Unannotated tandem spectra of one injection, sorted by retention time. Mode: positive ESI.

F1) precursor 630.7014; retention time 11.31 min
630.700 100.0; 367.236 16.5; 158.970 14.2; 489.339 13.9; 221.009 13.3; 607.792 13.3; 431.304 11.9; 520.363 11.5; 532.372 11.3; 554.397 11.3

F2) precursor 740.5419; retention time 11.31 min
740.543 100.0; 721.190 10.1; 720.851 8.0; 721.523 7.2; 467.331 4.6; 237.166 4.2; 621.448 3.7; 736.872 3.4; 99.085 3.3; 721.861 3.1

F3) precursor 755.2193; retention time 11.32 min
755.221 100.0; 706.519 10.5; 706.852 8.1; 706.182 5.9; 707.188 3.4; 438.310 2.9; 117.099 2.7; 419.279 2.1; 380.263 1.8; 496.850 1.8

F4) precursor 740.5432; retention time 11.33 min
740.545 100.0; 720.857 8.3; 431.303 5.2; 518.366 4.3; 721.196 4.0; 117.096 3.8; 496.351 3.4; 175.142 3.1; 736.759 2.8; 505.359 2.7

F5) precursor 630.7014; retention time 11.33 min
630.698 100.0; 221.013 16.0; 489.846 15.8; 605.442 15.5; 344.232 15.3; 117.095 15.0; 461.818 14.0; 583.920 13.6; 600.512 12.8; 319.675 12.6

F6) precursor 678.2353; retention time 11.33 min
678.232 100.0; 526.367 15.7; 664.485 12.2; 504.354 11.9; 164.064 11.7; 598.433 10.2; 534.359 10.0; 613.442 9.6; 606.418 8.9; 670.904 8.6

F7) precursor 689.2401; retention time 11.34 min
687.498 100.0; 689.241 87.2; 687.169 73.4; 686.833 71.2; 439.296 19.1; 447.338 16.9; 108.091 16.5; 518.369 13.4; 658.454 12.5; 137.119 12.4

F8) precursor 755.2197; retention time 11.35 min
755.220 100.0; 706.520 7.0; 706.853 5.0; 706.180 4.5; 395.274 2.1; 707.192 2.1; 366.246 1.9; 453.320 1.7; 409.288 1.6; 496.356 1.5

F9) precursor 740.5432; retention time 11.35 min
740.543 100.0; 431.301 3.4; 737.036 3.1; 489.852 3.1; 447.312 2.8; 737.537 2.7; 518.369 2.5; 460.324 2.5; 491.343 2.5; 720.864 2.5

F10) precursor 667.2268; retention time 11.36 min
667.226 100.0; 158.972 15.2; 599.913 13.4; 555.400 12.7; 663.735 12.4; 663.430 10.9; 363.239 10.6; 630.947 10.4; 445.302 10.2; 541.059 9.8

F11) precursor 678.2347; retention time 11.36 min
678.237 100.0; 533.380 12.6; 402.276 11.0; 621.424 9.8; 117.097 9.2; 389.272 9.2; 426.071 8.9; 108.091 8.8; 453.316 8.8; 519.367 8.8

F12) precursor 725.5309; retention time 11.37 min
725.532 100.0; 706.517 39.1; 706.187 34.7; 706.854 26.6; 707.183 11.1; 721.865 10.5; 722.190 9.7; 722.264 6.1; 721.517 5.9; 495.862 5.6

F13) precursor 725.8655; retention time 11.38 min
725.866 100.0; 706.516 19.9; 706.182 18.4; 706.853 12.9; 438.308 5.3; 467.336 4.9; 447.324 4.1; 409.287 3.6; 496.354 3.5; 351.245 2.9

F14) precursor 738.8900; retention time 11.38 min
736.776 100.0; 496.355 76.3; 737.011 76.0; 433.305 74.4; 438.308 66.8; 380.263 66.0; 460.828 63.1; 723.514 59.8; 467.329 53.9; 373.255 52.5

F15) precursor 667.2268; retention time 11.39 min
667.225 100.0; 416.287 9.1; 417.281 8.6; 612.437 8.1; 520.857 7.5; 454.800 7.2; 540.384 7.0; 438.808 6.4; 463.314 6.2; 158.969 5.8

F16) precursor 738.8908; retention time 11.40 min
736.775 100.0; 467.332 75.5; 737.028 74.5; 373.258 71.7; 665.472 67.6; 438.304 59.7; 736.532 57.7; 433.301 56.9; 438.810 53.2; 576.409 50.2

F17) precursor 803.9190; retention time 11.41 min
803.921 100.0; 755.215 15.3; 755.557 11.8; 754.895 8.1; 755.894 7.3; 740.542 5.9; 725.533 4.5; 755.697 4.5; 756.550 4.3; 725.880 4.1

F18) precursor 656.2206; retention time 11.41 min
656.219 100.0; 620.445 11.2; 461.811 10.4; 483.327 10.2; 556.394 8.2; 468.331 7.6; 627.262 7.5; 354.233 7.3; 308.207 7.3; 555.395 6.9

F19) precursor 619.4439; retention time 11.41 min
619.450 100.0; 540.036 44.8; 432.292 31.3; 391.988 29.1; 415.992 29.1; 213.019 24.7; 413.999 24.5; 496.335 23.4; 162.979 22.5; 335.233 22.3

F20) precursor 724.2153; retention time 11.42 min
496.355 100.0; 721.191 97.7; 721.528 97.0; 438.309 95.4; 721.859 89.0; 380.272 78.6; 467.333 63.9; 505.365 63.4; 409.285 60.9; 720.856 57.0

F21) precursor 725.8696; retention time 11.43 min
725.870 100.0; 706.186 5.1; 467.832 3.2; 706.517 3.0; 496.356 2.8; 525.380 2.3; 447.316 2.3; 409.291 2.2; 389.271 2.2; 679.501 2.0

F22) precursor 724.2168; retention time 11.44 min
467.332 100.0; 380.267 86.5; 438.309 77.5; 409.288 76.8; 447.319 68.2; 525.377 64.0; 467.832 61.4; 409.794 58.2; 721.524 57.8; 721.192 52.8

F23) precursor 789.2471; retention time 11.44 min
789.247 100.0; 740.543 29.8; 741.214 16.1; 740.213 15.0; 740.879 13.9; 741.547 8.3; 388.760 5.3; 402.273 4.2; 533.376 4.0; 446.312 3.9

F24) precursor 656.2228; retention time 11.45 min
656.222 100.0; 526.875 11.5; 482.349 8.4; 512.369 7.8; 548.886 7.5; 525.378 7.5; 577.398 7.0; 373.254 6.8; 158.105 6.5; 315.207 6.3

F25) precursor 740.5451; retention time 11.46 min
740.546 100.0; 432.299 1.7; 175.143 1.6; 737.544 1.6; 460.326 1.4; 409.290 1.4; 179.125 1.4; 737.275 1.4; 208.148 1.3; 518.371 1.3

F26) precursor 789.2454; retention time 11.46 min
789.244 100.0; 740.544 21.5; 740.881 12.7; 740.206 10.6; 741.213 6.7; 741.545 4.3; 725.526 4.1; 388.269 3.1; 661.496 2.7; 740.962 2.5

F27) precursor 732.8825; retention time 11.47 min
460.322 100.0; 431.303 73.4; 375.257 70.2; 467.331 65.3; 402.280 61.5; 277.220 56.9; 706.523 51.2; 489.846 49.9; 518.371 49.9; 433.301 49.6

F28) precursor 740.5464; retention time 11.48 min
740.548 100.0; 373.261 2.2; 489.348 2.1; 737.539 2.1; 179.125 2.0; 467.336 1.8; 438.313 1.7; 460.328 1.7; 409.295 1.6; 607.438 1.6

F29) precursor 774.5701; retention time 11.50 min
774.569 100.0; 725.868 40.0; 726.202 28.3; 725.537 21.0; 726.539 17.0; 726.884 6.4; 453.318 5.5; 755.223 5.2; 438.312 4.7; 726.294 4.1

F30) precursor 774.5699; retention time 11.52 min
774.569 100.0; 725.870 54.0; 726.204 36.6; 726.542 21.8; 725.533 18.5; 727.203 10.3; 726.870 8.3; 754.888 7.4; 447.317 5.7; 477.323 5.2

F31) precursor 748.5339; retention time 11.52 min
725.872 100.0; 725.536 52.9; 726.203 46.7; 726.535 24.0; 726.874 12.2; 745.209 7.4; 727.204 6.3; 727.578 5.4; 746.200 5.3; 706.186 5.1

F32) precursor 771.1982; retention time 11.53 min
725.534 100.0; 725.870 95.2; 726.209 86.1; 726.538 50.9; 726.878 21.4; 447.314 13.5; 738.545 9.6; 467.830 8.5; 438.809 8.3; 158.972 8.3

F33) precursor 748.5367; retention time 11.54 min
725.874 100.0; 725.537 71.1; 726.208 64.8; 726.542 44.7; 726.875 21.3; 725.949 11.6; 727.202 7.4; 745.217 6.9; 714.753 6.2; 706.519 5.6

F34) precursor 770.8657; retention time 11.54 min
725.874 100.0; 725.537 69.2; 726.203 46.3; 726.538 23.7; 726.875 14.2; 424.295 7.2; 453.326 7.0; 496.856 6.4; 726.075 6.2; 525.372 6.2

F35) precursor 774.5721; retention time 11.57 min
774.573 100.0; 725.866 21.7; 726.204 18.6; 725.537 15.5; 726.540 9.7; 726.872 7.1; 525.878 4.3; 395.280 2.9; 737.551 2.8; 569.909 2.5

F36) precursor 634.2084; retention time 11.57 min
634.205 100.0; 438.303 16.5; 333.196 15.4; 133.104 14.0; 137.118 13.5; 90.985 11.5; 555.909 11.5; 454.999 11.1; 402.278 10.4; 467.353 10.4

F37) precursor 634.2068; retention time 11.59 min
634.208 100.0; 475.323 18.2; 494.320 13.2; 158.974 12.5; 497.849 11.3; 489.848 11.1; 478.358 10.4; 490.330 10.4; 189.027 10.2; 502.334 10.2

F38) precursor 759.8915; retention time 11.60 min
759.892 100.0; 740.215 13.5; 740.870 11.7; 692.732 7.5; 467.339 7.4; 737.553 6.5; 489.348 6.0; 518.384 5.2; 740.532 4.9; 741.214 4.6

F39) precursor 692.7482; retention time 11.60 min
692.745 100.0; 583.426 15.9; 519.353 15.2; 417.291 14.7; 497.348 14.0; 534.356 14.0; 628.952 12.6; 512.693 12.5; 373.264 12.3; 87.053 12.0

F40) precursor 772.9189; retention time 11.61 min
725.868 100.0; 725.534 84.6; 726.204 71.5; 726.539 42.9; 726.862 21.0; 496.354 14.5; 438.814 9.6; 467.329 9.6; 725.746 9.3; 438.307 9.3

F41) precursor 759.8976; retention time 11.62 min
759.896 100.0; 740.888 6.6; 740.219 5.3; 489.358 5.1; 402.282 4.5; 740.547 4.4; 410.288 4.2; 547.395 3.8; 525.373 3.7; 583.940 3.6

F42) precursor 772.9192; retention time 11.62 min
725.870 100.0; 725.537 91.2; 726.205 83.2; 726.867 22.2; 726.538 18.7; 453.318 17.6; 496.360 13.1; 725.663 12.7; 727.199 11.6; 419.291 10.9

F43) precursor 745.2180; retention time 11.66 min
745.219 100.0; 725.870 44.6; 725.538 44.3; 726.204 24.9; 726.541 10.9; 351.246 5.2; 380.265 4.9; 741.549 4.7; 438.822 4.6; 741.887 4.6

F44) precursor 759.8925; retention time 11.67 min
759.895 100.0; 402.279 3.3; 380.265 3.1; 460.329 2.6; 364.252 2.5; 518.362 2.3; 525.878 2.2; 431.794 2.0; 447.312 2.0; 549.381 1.9

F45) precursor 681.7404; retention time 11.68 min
681.740 100.0; 158.974 11.8; 133.093 11.2; 381.254 10.7; 122.073 9.0; 496.868 7.8; 166.098 7.7; 580.404 7.7; 645.446 7.7; 676.892 7.7

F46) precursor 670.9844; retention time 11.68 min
670.983 100.0; 667.436 23.9; 621.446 18.3; 534.361 18.2; 424.292 17.0; 667.478 16.5; 430.304 14.4; 668.432 13.7; 534.743 13.3; 607.437 13.3

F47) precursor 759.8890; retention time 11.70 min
759.889 100.0; 438.305 4.0; 438.812 2.4; 489.348 2.4; 547.387 2.4; 117.096 2.3; 491.333 2.1; 373.253 2.0; 738.540 2.0; 460.825 1.9

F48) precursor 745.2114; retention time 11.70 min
745.213 100.0; 725.870 9.5; 725.527 7.9; 115.079 4.7; 726.194 4.2; 737.534 4.2; 438.302 4.0; 554.898 3.8; 496.355 3.7; 117.096 3.1

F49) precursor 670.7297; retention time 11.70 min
670.727 100.0; 668.430 9.6; 667.427 8.4; 667.240 7.9; 497.349 7.5; 377.228 7.2; 519.849 7.2; 540.882 6.5; 374.243 6.4; 668.975 5.6

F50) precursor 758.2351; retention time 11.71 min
431.294 100.0; 460.323 58.3; 737.552 57.5; 389.272 46.8; 431.803 46.5; 723.523 46.3; 402.281 45.8; 679.488 45.8; 605.422 44.9; 99.086 43.9

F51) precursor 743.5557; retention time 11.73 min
740.201 100.0; 467.328 99.7; 438.307 95.7; 447.307 90.5; 740.527 90.2; 679.490 88.7; 438.810 79.3; 740.856 78.6; 737.530 73.8; 496.349 72.4

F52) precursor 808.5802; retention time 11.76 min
808.584 100.0; 759.879 37.8; 760.213 20.9; 760.548 18.4; 759.544 14.2; 562.368 9.2; 744.868 7.8; 175.139 7.7; 550.381 7.7; 764.882 7.7

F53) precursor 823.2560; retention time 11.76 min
823.258 100.0; 759.553 18.5; 745.196 18.1; 429.288 17.0; 759.879 15.1; 475.328 13.1; 777.543 13.0; 726.531 9.8; 745.550 9.8; 326.230 9.6

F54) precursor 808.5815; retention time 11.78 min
808.583 100.0; 759.876 17.7; 760.215 11.3; 759.551 8.3; 760.876 7.4; 760.540 6.9; 417.269 4.6; 380.262 4.4; 679.500 4.2; 761.537 4.1

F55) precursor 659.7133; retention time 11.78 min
659.718 100.0; 540.877 12.3; 417.277 11.9; 371.262 10.3; 352.226 9.6; 546.741 9.4; 151.098 8.7; 215.158 8.7; 497.839 8.6; 656.276 7.9

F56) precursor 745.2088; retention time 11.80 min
745.209 100.0; 467.328 3.7; 438.307 2.6; 679.486 2.2; 409.283 2.1; 737.532 1.9; 389.266 1.8; 496.345 1.6; 371.259 1.5; 380.265 1.5

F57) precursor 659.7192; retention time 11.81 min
659.718 100.0; 410.284 10.7; 424.283 10.0; 483.316 9.2; 255.070 9.1; 397.259 9.1; 577.405 7.6; 628.441 7.2; 652.488 6.2; 509.370 6.1

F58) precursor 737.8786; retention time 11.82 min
438.308 100.0; 467.331 83.5; 380.261 55.0; 525.370 53.4; 409.290 51.9; 496.855 43.6; 313.208 43.4; 496.354 42.8; 438.803 41.8; 186.131 39.2

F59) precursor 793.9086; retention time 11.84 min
793.909 100.0; 745.543 65.7; 745.208 43.9; 744.875 29.4; 745.880 14.3; 746.213 7.7; 576.416 6.7; 746.546 6.5; 497.342 6.4; 540.387 6.0

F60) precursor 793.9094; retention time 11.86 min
793.911 100.0; 745.543 36.8; 745.206 31.0; 745.878 28.1; 744.870 27.8; 746.217 10.6; 453.813 5.6; 482.324 5.5; 467.331 5.2; 453.298 5.1

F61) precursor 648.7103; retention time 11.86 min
648.714 100.0; 424.795 22.2; 117.092 16.9; 377.232 14.6; 175.137 12.8; 395.262 12.0; 497.670 11.7; 418.278 11.3; 388.250 10.9; 645.208 10.5

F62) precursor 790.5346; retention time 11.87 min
745.209 100.0; 745.545 63.0; 744.874 49.1; 745.877 29.5; 746.211 16.9; 511.361 9.5; 788.891 7.4; 740.033 7.2; 746.541 7.1; 117.096 7.1

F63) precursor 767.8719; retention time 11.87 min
745.208 100.0; 744.873 93.8; 745.544 68.6; 745.872 28.1; 746.216 12.1; 746.539 10.7; 764.882 9.4; 765.190 8.9; 402.282 7.6; 765.231 7.5

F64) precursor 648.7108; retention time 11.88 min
648.714 100.0; 238.152 14.3; 197.123 13.2; 606.923 12.9; 645.454 11.4; 447.307 10.2; 467.322 10.2; 598.827 10.2; 101.061 9.9; 462.323 9.9

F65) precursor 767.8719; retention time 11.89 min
745.209 100.0; 744.874 84.7; 745.542 60.1; 745.878 46.3; 764.544 20.9; 746.547 19.6; 764.893 15.9; 746.212 15.0; 764.223 14.8; 765.548 13.6

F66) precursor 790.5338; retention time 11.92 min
745.208 100.0; 744.872 61.4; 745.542 55.7; 745.881 33.1; 746.210 14.9; 467.332 11.7; 186.131 9.4; 598.436 9.1; 746.555 8.6; 540.378 8.4

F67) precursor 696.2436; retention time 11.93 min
696.243 100.0; 526.369 36.8; 692.716 33.3; 692.981 32.1; 562.916 29.3; 490.331 26.8; 475.329 25.6; 614.437 24.6; 570.388 24.3; 482.317 24.1

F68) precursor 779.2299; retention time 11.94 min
779.229 100.0; 157.129 7.7; 759.877 7.0; 692.509 6.0; 489.347 5.8; 431.285 5.4; 777.273 5.2; 177.134 5.1; 447.310 5.1; 547.884 5.1

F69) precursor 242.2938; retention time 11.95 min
142.164 100.0; 186.227 54.7; 242.296 49.8; 185.216 27.5; 130.163 22.4; 100.116 21.6; 107.970 14.2; 168.812 12.5; 187.236 12.5; 126.968 11.8

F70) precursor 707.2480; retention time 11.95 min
707.246 100.0; 540.382 17.4; 343.233 15.8; 533.341 15.6; 704.035 15.6; 387.928 15.2; 555.698 14.9; 396.258 14.1; 402.287 13.8; 534.612 13.8

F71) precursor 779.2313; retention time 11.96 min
779.231 100.0; 759.875 6.2; 518.359 5.7; 496.332 5.0; 467.324 4.8; 576.912 4.4; 518.874 4.0; 438.307 3.9; 777.033 3.6; 641.462 3.5

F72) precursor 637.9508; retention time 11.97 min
637.958 100.0; 598.926 27.9; 233.081 25.5; 351.350 23.2; 621.453 22.0; 363.258 20.8; 526.860 20.8; 613.928 20.8; 142.036 20.5; 482.333 20.5

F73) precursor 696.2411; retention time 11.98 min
696.242 100.0; 692.508 12.0; 285.176 10.6; 498.845 10.6; 667.452 10.3; 598.418 10.0; 463.995 9.6; 599.415 9.5; 407.283 8.8; 681.723 8.7

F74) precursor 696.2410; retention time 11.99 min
696.245 100.0; 659.698 14.5; 388.766 13.4; 599.402 12.6; 447.307 11.6; 293.193 10.7; 489.687 9.4; 681.214 9.2; 694.006 9.2; 548.891 9.1

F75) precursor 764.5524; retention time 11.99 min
764.556 100.0; 745.203 41.3; 744.871 39.0; 745.541 18.8; 745.876 9.7; 729.279 9.0; 273.203 9.0; 746.212 8.3; 583.417 7.4; 744.810 7.4

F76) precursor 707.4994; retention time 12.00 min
707.507 100.0; 117.096 20.9; 467.311 20.7; 469.983 14.9; 675.756 14.8; 674.212 13.9; 81.078 13.4; 692.980 12.3; 433.770 11.8; 461.275 11.8

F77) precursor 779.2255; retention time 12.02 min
779.228 100.0; 460.316 4.2; 215.157 3.3; 460.811 3.1; 518.870 2.9; 518.362 2.8; 467.321 2.7; 402.772 2.6; 777.295 2.6; 525.368 2.6

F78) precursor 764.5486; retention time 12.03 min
764.551 100.0; 744.865 26.5; 745.205 12.8; 467.831 7.8; 745.534 7.5; 496.340 5.8; 438.304 5.1; 525.364 4.8; 467.325 3.9; 389.265 3.7

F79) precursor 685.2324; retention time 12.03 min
685.232 100.0; 683.401 13.1; 419.267 11.8; 99.098 11.3; 441.278 10.9; 624.183 10.8; 665.469 10.7; 511.312 10.2; 405.257 9.8; 133.092 9.6

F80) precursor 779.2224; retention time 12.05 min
779.224 100.0; 431.296 5.1; 373.247 4.2; 433.287 3.3; 467.321 3.3; 460.309 3.1; 547.376 3.1; 429.297 3.1; 496.339 3.0; 554.387 3.0

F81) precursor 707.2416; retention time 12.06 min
707.238 100.0; 380.264 16.8; 248.164 13.8; 605.732 13.0; 704.044 13.0; 383.150 12.7; 208.145 12.4; 482.324 12.4; 393.247 12.2; 302.216 12.1

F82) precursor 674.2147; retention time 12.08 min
674.219 100.0; 511.833 15.6; 489.324 15.1; 671.207 14.3; 666.553 11.3; 583.395 10.9; 191.141 10.2; 294.952 10.2; 387.922 10.2; 621.925 10.0

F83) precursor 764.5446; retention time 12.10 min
764.547 100.0; 525.365 2.7; 438.797 2.6; 621.441 2.6; 496.341 2.6; 186.130 2.5; 496.843 2.4; 467.318 2.1; 505.349 2.1; 408.263 2.0

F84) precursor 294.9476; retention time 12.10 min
115.968 100.0; 117.963 94.2; 229.962 21.6; 247.972 21.3; 158.973 16.4; 133.978 14.8; 157.074 14.0; 206.996 13.0; 282.289 12.1; 100.963 11.8

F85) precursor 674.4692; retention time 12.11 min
674.466 100.0; 117.092 25.3; 163.000 23.2; 566.357 21.9; 460.317 21.2; 670.503 18.3; 158.967 18.2; 221.012 17.0; 381.755 16.8; 644.365 16.3

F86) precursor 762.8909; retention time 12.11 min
467.826 100.0; 409.279 89.9; 525.865 73.9; 467.317 73.1; 496.344 67.0; 438.303 64.8; 380.258 62.5; 447.310 57.6; 380.759 48.8; 389.268 46.3

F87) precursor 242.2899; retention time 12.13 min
142.163 100.0; 242.289 41.0; 184.210 25.4; 100.116 21.7; 130.159 17.4; 186.225 14.8; 116.978 11.1; 228.900 10.9; 209.112 10.0; 199.988 9.0

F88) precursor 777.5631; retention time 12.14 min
243.162 100.0; 737.525 83.2; 438.297 78.7; 380.253 75.3; 431.293 74.7; 403.281 72.5; 547.375 61.8; 679.474 61.8; 607.415 61.2; 389.260 58.4

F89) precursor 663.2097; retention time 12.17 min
663.208 100.0; 661.461 24.3; 472.028 20.4; 412.261 18.3; 490.324 18.3; 400.268 17.4; 660.701 17.4; 650.050 16.9; 229.146 16.7; 519.840 16.2

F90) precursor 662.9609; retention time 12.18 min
662.964 100.0; 540.358 23.0; 158.967 22.3; 660.459 19.5; 659.708 16.2; 275.251 15.8; 393.903 15.2; 463.302 15.1; 621.948 14.1; 417.281 13.9

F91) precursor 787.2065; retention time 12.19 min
764.541 100.0; 764.880 65.1; 764.202 63.9; 765.213 32.2; 765.539 14.1; 764.326 14.0; 755.287 12.7; 765.143 12.7; 764.647 12.3; 784.114 11.4

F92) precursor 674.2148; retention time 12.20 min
674.214 100.0; 409.272 8.0; 613.431 7.4; 257.139 6.6; 473.152 5.8; 526.365 5.6; 367.215 5.0; 403.777 4.9; 518.364 4.9; 438.291 4.8

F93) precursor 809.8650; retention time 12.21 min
764.538 100.0; 764.209 68.3; 764.875 61.3; 765.212 50.0; 765.550 26.2; 765.875 13.2; 525.861 12.0; 764.633 9.2; 207.150 8.5; 795.674 8.2

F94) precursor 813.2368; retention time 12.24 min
813.240 100.0; 764.543 77.8; 765.203 39.8; 764.878 34.4; 764.219 20.8; 765.539 11.7; 453.299 11.4; 99.086 10.4; 248.162 10.1; 810.924 8.9

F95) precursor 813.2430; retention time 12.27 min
813.242 100.0; 764.541 48.0; 764.877 35.3; 764.206 33.7; 765.557 22.0; 765.206 19.5; 482.323 11.8; 554.381 8.9; 433.290 8.4; 563.383 8.0

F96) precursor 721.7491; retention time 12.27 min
721.748 100.0; 321.211 21.0; 685.231 17.1; 519.009 16.6; 403.259 16.4; 377.917 16.0; 663.211 16.0; 483.982 15.8; 571.376 15.6; 584.393 15.6

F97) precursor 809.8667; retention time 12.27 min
764.540 100.0; 764.878 76.8; 764.205 62.6; 765.215 31.5; 765.534 14.9; 765.880 14.4; 366.237 14.3; 206.141 14.0; 766.225 12.1; 419.269 10.0

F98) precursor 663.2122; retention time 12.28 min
663.212 100.0; 583.417 11.7; 175.132 10.8; 526.362 10.3; 255.063 9.2; 482.328 9.2; 590.321 8.8; 519.355 8.4; 151.097 8.1; 640.314 7.8

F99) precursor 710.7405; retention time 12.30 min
710.740 100.0; 707.239 30.4; 642.937 28.0; 674.469 25.3; 674.715 23.5; 707.945 22.1; 179.119 21.6; 483.319 21.3; 396.268 21.0; 273.057 20.5

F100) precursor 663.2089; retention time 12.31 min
663.209 100.0; 255.066 8.7; 158.969 7.8; 435.261 6.4; 403.253 5.8; 409.276 5.8; 489.324 5.6; 468.323 5.5; 377.234 5.3; 89.065 5.2

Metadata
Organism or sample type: Mus musculus
Acquired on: maXis
Study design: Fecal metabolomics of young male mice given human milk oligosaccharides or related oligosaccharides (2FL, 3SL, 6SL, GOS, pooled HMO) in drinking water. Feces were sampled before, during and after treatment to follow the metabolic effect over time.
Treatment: 6SL in drinking water
Time: day after treatment: d18
Material: feces
Treatment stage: Post-treatment
Method: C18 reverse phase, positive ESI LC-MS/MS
